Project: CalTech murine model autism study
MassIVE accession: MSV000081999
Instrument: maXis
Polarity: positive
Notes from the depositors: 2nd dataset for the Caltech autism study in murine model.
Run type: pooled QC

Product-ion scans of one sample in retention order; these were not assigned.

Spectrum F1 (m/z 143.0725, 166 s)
HIGH (over 30%): 143.0731 | MID (5 to 30%): 98.9769 115.0543 117.0582 | LOW (up to 5%): 115.9733 116.0533 131.9944 132.9582 140.0485

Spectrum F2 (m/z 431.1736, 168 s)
HIGH (over 30%): 188.0711 205.0958 227.0804 | MID (5 to 30%): 146.0591 179.0978 227.0520 228.0863 243.0397 261.0553 279.0721 429.1898 | LOW (up to 5%): 112.9197 170.0613 189.0723 200.0589 203.1070 207.0975 236.0234 259.0623 296.9587 298.1196 329.1680

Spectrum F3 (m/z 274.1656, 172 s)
HIGH (over 30%): 274.1663 | MID (5 to 30%): 84.0807 122.0295 141.0994 144.1007 155.9755 158.1162 161.0331 173.9613 173.9818 190.0496 193.0049 205.9985 215.0576 224.1250 227.0448 231.9875 235.0302 235.0598 251.0125 258.0406 264.0819

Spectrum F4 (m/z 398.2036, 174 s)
HIGH (over 30%): 188.0725 205.0977 213.1225 | MID (5 to 30%): 146.0603 159.0882 178.1297 186.0841 189.0751 206.1018 214.1263 228.1241 293.1082 315.1061 333.0690 381.1816 396.0798 | LOW (up to 5%): 169.0623 216.0349 239.7935 244.1368 251.1735 363.1632

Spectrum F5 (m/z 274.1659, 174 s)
HIGH (over 30%): 274.1668 | MID (5 to 30%): 85.0257 85.0498 112.0803 114.0548 129.1017 130.0702 143.0250 145.0625 149.0730 155.9747 156.0862 173.0811 173.9830 192.9821 215.0894 218.0568 227.1615 237.0574 251.0661 264.1620 269.0348

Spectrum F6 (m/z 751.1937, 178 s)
HIGH (over 30%): 136.0620 376.1005 | MID (5 to 30%): 377.1050 | LOW (up to 5%): 137.0635 152.0559

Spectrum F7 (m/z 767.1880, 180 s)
HIGH (over 30%): 136.0620 152.0567 376.1006 | MID (5 to 30%): 137.0654 153.0575 377.1091 392.0961 | LOW (up to 5%): 135.0289 250.0978 393.1077 398.0798

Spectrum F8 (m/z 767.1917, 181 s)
HIGH (over 30%): 136.0609 152.0564 376.1014 | MID (5 to 30%): 377.1080 392.0938 398.0840 | LOW (up to 5%): 135.0265 168.0671 250.0949 393.0984 605.1240

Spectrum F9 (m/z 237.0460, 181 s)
HIGH (over 30%): 97.0273 136.0613 | MID (5 to 30%): 85.0420 98.9751 116.9884 136.9303 154.9431 161.9372 162.0338 164.1176 164.9652 166.0837 170.9082 188.9239 189.9751 207.0724 207.9965 211.0092 211.9367 218.9958 222.0127 229.9286

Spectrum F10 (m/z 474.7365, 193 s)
HIGH (over 30%): 185.1645 213.1594 474.7365 | MID (5 to 30%): 84.0800 86.0956 129.1014 186.1657 200.1386 214.1605 226.1197 244.1282 274.1010 330.1780 348.1866 368.6568 465.7296 466.2338 466.7374 472.2381 473.2348 | LOW (up to 5%): 102.0564 216.1154

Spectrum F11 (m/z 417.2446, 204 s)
HIGH (over 30%): 417.2446 | MID (5 to 30%): 86.0942 129.1054 141.1037 175.1206 203.1035 217.1163 244.1323 271.1732 302.1340 415.2282 415.7048 | LOW (up to 5%): 84.0435 85.0266 110.0722 116.0717 173.0933 179.0485 185.0562 186.0870 205.0811 399.2436

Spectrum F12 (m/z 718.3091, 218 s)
HIGH (over 30%): 129.1030 718.3087 | MID (5 to 30%): 213.0884 226.1171 244.1308 268.1313 362.1385 715.3856 716.3475 716.3849 | LOW (up to 5%): 138.0536 181.1419 185.0928 189.0880 209.0927 357.1759 490.2276 527.7838 551.7977 590.9847 592.8236 715.8494
